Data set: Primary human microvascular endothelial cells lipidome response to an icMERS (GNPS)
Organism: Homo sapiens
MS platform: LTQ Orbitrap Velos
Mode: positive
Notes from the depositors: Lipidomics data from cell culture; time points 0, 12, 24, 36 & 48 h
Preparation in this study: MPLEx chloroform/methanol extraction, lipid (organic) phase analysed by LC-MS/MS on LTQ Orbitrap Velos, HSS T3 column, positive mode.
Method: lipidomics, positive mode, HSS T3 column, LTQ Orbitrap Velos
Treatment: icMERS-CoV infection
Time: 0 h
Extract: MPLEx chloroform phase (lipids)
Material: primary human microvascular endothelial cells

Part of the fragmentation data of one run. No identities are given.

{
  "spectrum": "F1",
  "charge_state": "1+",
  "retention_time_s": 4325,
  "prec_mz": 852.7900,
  "mz": [523.5612,524.5677,525.5424,549.6072,550.6122,551.6119,552.6030,553.5605,577.6617,578.6641,579.5804,580.5657,581.5817,605.6093,606.6234,607.6348,835.8145],
  "intensity": [28,40,43,20,67,237,562,588,221,899,999,32,30,19,80,120,172]
}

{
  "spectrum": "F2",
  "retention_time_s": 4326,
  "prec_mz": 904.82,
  "mz": [575.5869,576.5794,577.5800,578.6128,579.6106,602.8315,603.8011,604.6926,605.5847,630.6554,631.6691,632.6400,633.6329,869.8682,887.1783,887.9239],
  "intensity": [15,33,36,14,12,11,339,999,994,14,23,49,61,12,54,283]
}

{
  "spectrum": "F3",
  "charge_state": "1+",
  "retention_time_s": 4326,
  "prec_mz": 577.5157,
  "mz": [93.0693,95.0849,97.1006,107.0851,109.1007,111.1163,121.1007,123.1164,135.1164,137.1321,149.1319,151.1476,163.1476,165.1632,239.2363,247.2415,265.2517,577.5168],
  "intensity": [177,999,391,148,640,143,380,249,357,111,174,71,54,54,50,72,92,137]
}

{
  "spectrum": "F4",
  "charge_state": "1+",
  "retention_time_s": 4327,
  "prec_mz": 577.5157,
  "mz": [121.1039,123.1493,135.1379,137.1320,149.1210,151.1933,163.1729,165.1710,221.2358,237.2451,239.2414,247.2652,265.2840,293.3459,313.3175,321.3315,503.5744,559.6243],
  "intensity": [37,62,105,61,71,64,53,68,49,40,458,227,999,50,261,211,127,36]
}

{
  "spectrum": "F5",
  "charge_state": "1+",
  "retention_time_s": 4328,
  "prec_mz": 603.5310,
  "mz": [93.0694,95.0850,97.1006,107.0851,109.1007,111.1164,121.1007,123.1165,135.1165,137.1322,139.1114,149.1320,151.1476,163.1476,165.1632,247.2414,265.2517,603.5325],
  "intensity": [74,355,208,88,259,119,276,119,293,49,38,160,60,66,55,164,337,999]
}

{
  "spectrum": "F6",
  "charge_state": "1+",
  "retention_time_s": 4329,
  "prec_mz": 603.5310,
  "mz": [135.1389,137.1335,149.1264,151.1672,163.1647,165.1922,177.1837,237.2074,247.2686,265.2857,293.2719,303.3099,321.3196,339.3297,511.5947,529.5515,547.5275,585.7316],
  "intensity": [83,26,74,41,41,43,24,25,224,999,33,25,226,323,22,197,53,38]
}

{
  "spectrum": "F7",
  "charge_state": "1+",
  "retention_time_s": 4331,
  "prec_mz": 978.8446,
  "mz": [603.6128,605.6201,608.7630,609.7582,623.5822,627.6096,629.6267,631.6525,651.6134,653.6583,655.6851,657.6812,659.7055,677.6581,679.6498,705.6840,943.9100,961.9301],
  "intensity": [57,58,77,104,44,47,102,222,152,65,71,63,403,108,216,68,60,999]
}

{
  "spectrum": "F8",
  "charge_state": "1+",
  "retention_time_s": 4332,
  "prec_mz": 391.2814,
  "mz": [113.0950,148.9998,166.9838,260.9822,277.9341,279.2059,373.2961],
  "intensity": [279,999,220,137,12,848,23]
}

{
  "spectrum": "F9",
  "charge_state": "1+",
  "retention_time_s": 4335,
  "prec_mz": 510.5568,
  "mz": [272.3139,300.3176,339.4016,356.4017,436.5174,466.5578],
  "intensity": [999,39,82,344,11,28]
}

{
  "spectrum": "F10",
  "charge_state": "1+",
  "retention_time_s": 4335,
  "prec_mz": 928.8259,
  "mz": [574.5049,601.5925,602.5920,603.5793,604.5701,606.6326,628.6579,629.6572,630.6184,631.6116,632.5895,656.6461,657.6205,658.6357,660.6974,894.8801,912.0641,912.8723],
  "intensity": [28,143,224,261,441,41,47,497,999,116,195,42,39,69,25,113,120,916]
}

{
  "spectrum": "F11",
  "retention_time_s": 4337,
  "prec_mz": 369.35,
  "mz": [135.1181,147.1452,149.1425,161.1724,175.1446,189.1820,203.2125,215.1975,219.2456,229.2286,233.2610,243.2428,247.2420,257.2758,259.2246,273.3103,287.2816,313.3725],
  "intensity": [555,503,322,707,358,448,569,368,228,257,620,999,276,527,588,517,642,274]
}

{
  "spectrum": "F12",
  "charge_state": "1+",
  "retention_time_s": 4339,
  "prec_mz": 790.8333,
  "mz": [605.6943,633.7766,697.7902,716.9009,737.8387,755.8619,772.9973,773.8869],
  "intensity": [233,10,24,19,126,999,88,269]
}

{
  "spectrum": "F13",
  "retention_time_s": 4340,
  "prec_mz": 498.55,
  "mz": [283.3150,300.3249,301.3281,302.3315,311.3478,312.3552,328.3520,329.3598,330.3632,339.3795,340.3832,343.3748,357.3874,373.9668,410.4641,498.5521],
  "intensity": [14,341,999,722,21,15,14,76,55,44,44,12,10,10,16,74]
}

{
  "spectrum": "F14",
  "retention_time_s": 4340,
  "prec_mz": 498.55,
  "mz": [300.3719,301.3620,302.3131,302.9238,330.3848,339.3964,409.4655],
  "intensity": [360,999,679,17,20,32,11]
}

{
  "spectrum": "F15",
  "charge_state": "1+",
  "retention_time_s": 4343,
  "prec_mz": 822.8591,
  "mz": [184.0856,521.6188,523.4938,549.5370,551.5619,563.6064,577.7037,650.8878,715.9056,734.8845,739.9570,751.9529,757.8751,769.9167,772.0037,787.9725,804.8887,805.8600],
  "intensity": [153,89,905,999,891,92,569,104,124,89,112,91,260,165,92,246,529,299]
}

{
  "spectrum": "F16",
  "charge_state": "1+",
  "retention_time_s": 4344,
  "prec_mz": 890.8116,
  "mz": [535.5228,549.5007,563.5208,565.5278,577.5253,589.6251,591.5615,592.2694,593.5894,603.5591,605.5660,617.5774,619.5665,631.5886,645.6139,855.8574,873.2332,873.8551],
  "intensity": [20,15,141,15,517,79,999,16,11,232,136,331,66,66,19,11,23,218]
}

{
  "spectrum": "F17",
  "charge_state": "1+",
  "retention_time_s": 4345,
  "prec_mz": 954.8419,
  "mz": [339.3094,575.5179,577.5775,601.5539,603.5974,605.6100,606.6152,627.5981,629.5932,631.6201,653.6595,655.6166,657.6331,659.6362,681.6439,683.6519,919.8778,937.8766],
  "intensity": [21,25,32,25,279,76,21,116,90,87,63,543,41,30,60,36,118,999]
}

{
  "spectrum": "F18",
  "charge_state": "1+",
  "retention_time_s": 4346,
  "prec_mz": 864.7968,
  "mz": [509.5602,523.5254,537.5192,549.5423,551.5322,563.5601,565.5214,566.1654,577.5358,578.5482,579.5624,591.5466,592.3324,593.5491,605.5615,619.5757,829.8559,847.7593],
  "intensity": [19,13,115,24,328,311,779,15,626,10,156,999,16,74,200,62,11,153]
}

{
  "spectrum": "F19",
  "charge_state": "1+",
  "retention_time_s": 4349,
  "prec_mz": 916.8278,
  "mz": [561.5898,575.6077,577.7178,589.6202,591.6530,603.6519,605.6432,615.6750,617.6337,618.2430,619.6470,629.6618,631.6519,643.6910,645.6843,659.7288,881.9117,899.9247],
  "intensity": [21,16,39,148,55,566,18,29,999,27,23,33,160,52,63,13,28,342]
}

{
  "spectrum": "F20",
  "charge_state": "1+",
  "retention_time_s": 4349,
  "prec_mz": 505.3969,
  "mz": [123.1452,153.1041,193.1198,221.2113,253.2163,283.1828,341.2963,379.4509,417.1172,433.3144,445.4141,449.4177,469.4764,476.0617,477.5348,478.5416,487.5201,488.4358],
  "intensity": [133,93,211,84,127,88,131,108,87,79,98,148,96,76,73,86,999,172]
}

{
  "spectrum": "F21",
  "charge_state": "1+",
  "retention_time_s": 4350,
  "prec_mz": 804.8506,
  "mz": [109.1008,123.1174,124.9999,131.9853,132.8253,176.0845,184.0727,185.0776,267.2685,300.3296,309.2931,334.9691,437.1398,489.9112,559.8799,596.9052,721.4454,786.8370],
  "intensity": [33,25,34,19,14,14,999,22,22,16,15,16,45,16,14,15,14,75]
}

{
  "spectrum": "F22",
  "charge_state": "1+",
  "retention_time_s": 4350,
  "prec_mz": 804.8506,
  "mz": [183.9692,269.2086,283.2496,297.2429,311.2989,325.4031,339.3202,367.3073,381.4491,395.4537,437.3478,451.4954,619.5987,751.8428,769.9093,786.3066,787.0999,787.8892],
  "intensity": [59,53,48,49,53,53,45,52,54,48,44,44,50,44,349,116,326,999]
}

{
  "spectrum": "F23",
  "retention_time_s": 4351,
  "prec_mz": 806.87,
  "mz": [184.1111,521.5802,535.6212,537.6121,549.6467,551.6133,608.8339,621.6812,727.7712,731.0563,731.8204,743.9205,748.7379,753.8666,771.8521,787.9982,789.1074,789.9153],
  "intensity": [13,14,41,15,13,12,43,26,18,32,87,17,17,246,829,66,355,999]
}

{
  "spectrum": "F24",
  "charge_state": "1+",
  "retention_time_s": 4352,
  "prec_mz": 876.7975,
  "mz": [521.5819,549.5803,551.5937,575.6014,577.5812,578.8033,579.6064,603.6097,604.8060,605.6187,607.6855,631.6273,841.9590,859.1416,859.9174],
  "intensity": [11,60,30,134,999,15,169,411,10,165,20,28,12,46,134]
}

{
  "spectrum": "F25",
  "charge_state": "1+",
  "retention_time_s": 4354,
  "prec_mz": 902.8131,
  "mz": [271.2528,289.2384,313.2805,551.5528,575.5570,577.6550,579.5824,601.5918,603.5803,605.5713,607.6193,629.5806,631.6274,633.5974,657.6720,867.8098,885.2296,885.9025],
  "intensity": [32,76,23,49,58,87,999,318,937,232,17,283,90,45,12,92,68,415]
}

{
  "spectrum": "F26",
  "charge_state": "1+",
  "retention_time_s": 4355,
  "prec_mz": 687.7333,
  "mz": [393.3586,407.4872,435.4407,449.4508,463.4667,477.4918,491.5393,505.5728,519.5513,533.6097,547.5685,561.5823,575.6297,589.6495,603.7732,617.6782,631.7384,669.7655],
  "intensity": [103,96,100,94,114,120,97,100,113,109,118,96,92,109,115,126,133,999]
}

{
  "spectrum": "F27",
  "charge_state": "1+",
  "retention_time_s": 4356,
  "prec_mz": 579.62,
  "mz": [254.2835,268.2993,282.3148,296.3302,310.3461,324.3615,352.3926,548.6111,560.6102,562.6273,579.6249],
  "intensity": [105,115,137,190,95,164,67,77,63,352,999]
}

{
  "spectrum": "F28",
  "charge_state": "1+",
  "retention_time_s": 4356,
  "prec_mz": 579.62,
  "mz": [562.6844],
  "intensity": [999]
}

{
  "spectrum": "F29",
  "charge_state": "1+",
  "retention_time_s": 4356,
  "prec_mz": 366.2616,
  "mz": [132.9942,136.9612,162.9025,197.0591,200.1077,218.9469,268.9000,366.2651],
  "intensity": [179,213,197,999,207,187,187,554]
}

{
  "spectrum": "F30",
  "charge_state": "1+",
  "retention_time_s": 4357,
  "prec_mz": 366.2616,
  "mz": [95.0513,139.0789,149.0983,227.2408,242.0117,255.2232,293.3354,308.1913,309.1348,310.2686,311.3363,322.3913,331.3867,338.4179,340.0804,348.2668,349.2222,349.8926],
  "intensity": [110,118,112,127,126,180,113,158,864,106,365,234,144,177,378,811,999,134]
}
